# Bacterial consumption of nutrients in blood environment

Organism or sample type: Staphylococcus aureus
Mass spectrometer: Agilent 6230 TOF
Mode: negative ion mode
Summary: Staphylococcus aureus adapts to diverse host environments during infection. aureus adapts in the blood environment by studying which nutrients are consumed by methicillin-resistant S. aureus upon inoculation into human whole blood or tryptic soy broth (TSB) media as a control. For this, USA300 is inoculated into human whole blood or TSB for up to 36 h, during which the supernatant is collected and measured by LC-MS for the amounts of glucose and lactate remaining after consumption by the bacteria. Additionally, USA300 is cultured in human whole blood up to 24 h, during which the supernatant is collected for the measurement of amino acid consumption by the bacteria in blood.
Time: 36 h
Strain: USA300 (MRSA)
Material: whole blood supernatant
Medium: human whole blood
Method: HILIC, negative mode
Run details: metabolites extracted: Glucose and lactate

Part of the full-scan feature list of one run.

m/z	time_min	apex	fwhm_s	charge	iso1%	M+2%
285.081	1.27	3.6e4	7	-	-	-
300.029	1.27	3.3e4	6	-	-	-
326.079	1.27	2.8e4	6	-	-	-
256.966	1.27	2.4e4	6	-	-	-
234.034	1.27	1.9e4	5	-	-	-
422.111	1.27	1.4e4	7	-	-	-
420.114	1.27	1.3e4	5	-	-	-
277.091	1.27	1.3e4	6	-	-	-
520.910	1.27	1.3e4	8	-	-	-
362.139	1.27	1.0e4	4	-	-	-
214.956	1.28	3.5e4	7	-	-	-
216.953	1.28	3.4e4	6	-	-	-
124.924	1.28	2.9e4	7	-	-	-
999.923	1.28	2.1e4	7	-	-	-
1001.923	1.28	2.0e4	7	-	-	-
178.818	1.28	1.6e4	5	-	-	-
176.898	1.28	1.2e4	6	-	-	-
1055.890	1.28	8.4e3	5	-	-	-
132.029	1.30	2.2e4	7	-	-	-
388.114	1.30	1.5e4	8	-	-	-
178.897	1.30	1.3e4	5	-	-	-
345.073	1.32	1.9e4	4	-	-	-
215.032	1.32	1.6e4	6	-	-	-
275.015	1.35	3.3e4	6	-	-	-
1101.054	1.35	3.2e4	8	-	-	-
287.995	1.35	2.8e4	10	-	-	-
212.023	1.35	2.5e4	9	-	-	-
1063.050	1.37	3.7e4	7	-	-	-
1011.045	1.37	3.7e4	8	1	45	-
1061.051	1.37	3.7e4	7	-	-	-
1067.050	1.37	3.7e4	7	-	-	-
1059.051	1.37	3.6e4	8	-	-	-
813.023	1.37	3.6e4	6	-	-	-
811.025	1.37	3.6e4	7	-	-	-
799.024	1.37	3.6e4	8	-	-	-
1077.053	1.37	3.6e4	7	-	-	-
829.025	1.37	3.6e4	8	-	-	-
1091.052	1.37	3.6e4	7	1	47	96
1055.048	1.37	3.6e4	6	1	42	99
833.026	1.37	3.6e4	8	-	-	-
821.026	1.37	3.6e4	8	-	-	-
809.024	1.37	3.5e4	8	-	-	-
795.023	1.37	3.5e4	7	-	-	-
823.024	1.37	3.5e4	6	-	-	-
1095.053	1.37	3.5e4	6	-	-	-
1069.051	1.37	3.5e4	7	-	-	-
1073.052	1.37	3.5e4	7	-	-	-
793.021	1.37	3.5e4	6	-	-	-
797.021	1.37	3.4e4	7	-	-	-
1079.051	1.37	3.4e4	7	1	45	98
1071.052	1.37	3.4e4	7	-	-	-
1085.051	1.37	3.4e4	7	-	-	-
807.022	1.37	3.4e4	9	-	-	-
1053.050	1.37	3.4e4	7	-	-	-
803.026	1.37	3.4e4	9	-	-	-
1075.053	1.37	3.3e4	7	-	-	-
1103.053	1.37	3.3e4	7	-	-	-
771.020	1.37	3.3e4	6	-	-	-
1051.048	1.37	3.3e4	8	-	-	-
1083.051	1.37	3.3e4	7	-	-	-
1089.051	1.37	3.3e4	7	-	-	-
785.022	1.37	3.3e4	9	-	-	-
801.024	1.37	3.3e4	8	-	-	-
1111.054	1.37	3.3e4	7	-	-	-
1087.051	1.37	3.2e4	8	-	-	-
815.024	1.37	3.2e4	8	-	-	-
779.022	1.37	3.2e4	8	-	-	-
781.023	1.37	3.2e4	9	-	-	-
1099.054	1.37	3.2e4	7	-	-	-
1107.053	1.37	3.2e4	7	1	49	107
454.121	1.37	3.2e4	5	-	-	-
1119.057	1.37	3.2e4	7	-	-	-
789.023	1.37	3.2e4	8	-	-	-
1131.057	1.37	3.1e4	7	-	-	-
767.021	1.37	3.1e4	7	-	-	-
1097.053	1.37	3.1e4	8	-	-	-
1143.059	1.37	3.1e4	7	-	-	-
1105.054	1.37	3.1e4	8	-	-	-
1113.054	1.37	3.1e4	8	-	-	-
1123.056	1.37	3.0e4	7	-	-	-
1133.054	1.37	3.0e4	6	-	-	-
1117.054	1.37	3.0e4	8	-	-	-
1125.057	1.37	3.0e4	8	-	-	-
775.022	1.37	3.0e4	8	-	-	-
791.020	1.37	3.0e4	8	-	-	-
1141.058	1.37	3.0e4	7	-	-	-
1135.057	1.37	3.0e4	7	-	-	-
1137.056	1.37	2.9e4	8	-	-	-
773.022	1.37	2.9e4	7	-	-	-
765.019	1.37	2.9e4	8	-	-	-
1167.059	1.37	2.9e4	7	-	-	-
777.021	1.37	2.9e4	8	-	-	-
1139.056	1.37	2.9e4	8	-	-	-
1129.056	1.37	2.9e4	7	-	-	-
1173.060	1.37	2.9e4	7	-	-	-
1115.055	1.37	2.8e4	7	-	-	-
763.020	1.37	2.8e4	8	-	-	-
1159.057	1.37	2.8e4	7	-	-	-
1153.057	1.37	2.8e4	7	-	-	-
783.021	1.37	2.8e4	8	-	-	-
753.020	1.37	2.8e4	9	-	-	-
1165.059	1.37	2.8e4	7	-	-	-
1175.059	1.37	2.8e4	7	-	-	-
745.018	1.37	2.8e4	8	-	-	-
1157.057	1.37	2.8e4	6	-	-	-
1151.060	1.37	2.7e4	7	-	-	-
1187.062	1.37	2.7e4	7	-	-	-
1155.058	1.37	2.7e4	8	-	-	-
757.020	1.37	2.7e4	7	-	-	-
755.021	1.37	2.7e4	7	-	-	-
1161.059	1.37	2.7e4	8	-	-	-
1145.060	1.37	2.7e4	7	-	-	-
787.023	1.37	2.7e4	9	-	-	-
1149.058	1.37	2.7e4	7	-	-	-
1171.062	1.37	2.7e4	7	-	-	-
1191.062	1.37	2.7e4	6	-	-	-
759.022	1.37	2.7e4	7	-	-	-
1163.058	1.37	2.6e4	7	-	-	-
1179.063	1.37	2.6e4	7	-	-	-
761.020	1.37	2.6e4	8	-	-	-
735.020	1.37	2.6e4	7	-	-	-
1193.062	1.37	2.6e4	7	-	-	-
749.018	1.37	2.6e4	6	-	-	-
1183.060	1.37	2.6e4	7	-	-	-
1197.062	1.37	2.6e4	7	-	-	-
1181.061	1.37	2.6e4	7	-	-	-
1177.061	1.37	2.5e4	8	-	-	-
747.019	1.37	2.5e4	8	-	-	-
1169.060	1.37	2.5e4	8	-	-	-
741.018	1.37	2.5e4	8	-	-	-
1189.061	1.37	2.5e4	7	-	-	-
721.018	1.37	2.5e4	8	-	-	-
1185.062	1.37	2.4e4	8	-	-	-
729.015	1.37	2.3e4	6	-	-	-
751.020	1.37	2.3e4	8	-	-	-
731.018	1.37	2.3e4	8	-	-	-
609.279	1.37	2.3e4	4	-	-	-
689.013	1.37	2.3e4	6	-	-	-
695.014	1.37	2.3e4	7	-	-	-
703.017	1.37	2.3e4	6	-	-	-
719.018	1.37	2.2e4	7	-	-	-
511.305	1.37	2.2e4	4	-	-	-
697.017	1.37	2.2e4	6	-	-	-
723.018	1.37	2.2e4	8	-	-	-
681.018	1.37	2.2e4	4	-	-	-
691.017	1.37	2.1e4	6	-	-	-
725.020	1.37	2.1e4	7	-	-	-
309.999	1.37	2.0e4	12	-	-	-
701.011	1.37	2.0e4	6	-	-	-
711.018	1.37	2.0e4	8	-	-	-
507.009	1.37	2.0e4	7	-	-	-
707.017	1.37	2.0e4	7	-	-	-
705.018	1.37	2.0e4	6	-	-	-
653.013	1.37	1.9e4	6	-	-	-
709.017	1.37	1.9e4	6	-	-	-
639.012	1.37	1.8e4	6	-	-	-
635.013	1.37	1.8e4	6	-	-	-
665.013	1.37	1.7e4	5	-	-	-
647.014	1.37	1.7e4	4	-	-	-
663.019	1.37	1.7e4	6	-	-	-
1050.053	1.37	1.7e4	5	-	-	-
1000.044	1.37	1.6e4	4	-	-	-
675.015	1.37	1.6e4	5	-	-	-
1038.043	1.37	1.6e4	5	-	-	-
212.784	1.38	3.5e4	4	-	-	-
984.013	1.38	2.3e4	9	-	-	-
685.016	1.38	2.0e4	6	-	-	-
715.016	1.38	2.0e4	6	-	-	-
667.014	1.38	1.9e4	6	-	-	-
619.012	1.38	1.9e4	6	-	-	-
687.015	1.38	1.8e4	5	-	-	-
649.014	1.38	1.8e4	6	-	-	-
603.009	1.38	1.7e4	6	-	-	-
525.003	1.38	1.7e4	6	-	-	-
521.006	1.38	1.5e4	6	-	-	-
375.120	1.40	3.3e4	7	-	-	-
550.790	1.40	3.3e4	4	-	-	-
885.547	1.40	2.4e4	7	-	-	-
398.864	1.42	3.6e4	4	-	-	-
453.026	1.43	3.7e4	7	-	-	-
396.003	1.43	3.7e4	14	-	-	-
216.927	1.43	3.4e4	7	-	-	-
428.855	1.43	2.8e4	6	-	-	-
475.006	1.43	2.1e4	8	-	-	-
572.998	1.43	2.1e4	8	-	-	-
646.791	1.43	1.8e4	4	-	-	-
98.972	1.43	1.7e4	17	-	-	-
493.000	1.43	1.5e4	4	-	-	-
624.810	1.43	1.4e4	6	-	-	-
744.768	1.43	1.4e4	4	-	-	-
532.840	1.45	3.2e4	9	-	-	-
393.001	1.45	3.1e4	6	-	-	-
322.002	1.45	2.7e4	4	-	-	-
156.924	1.45	2.4e4	8	-	-	-
410.995	1.45	2.4e4	5	-	-	-
425.007	1.45	2.4e4	6	-	-	-
375.009	1.45	2.3e4	5	-	-	-
442.999	1.45	2.2e4	7	-	-	-
254.905	1.45	2.2e4	4	-	-	-
300.032	1.45	1.8e4	7	-	-	-
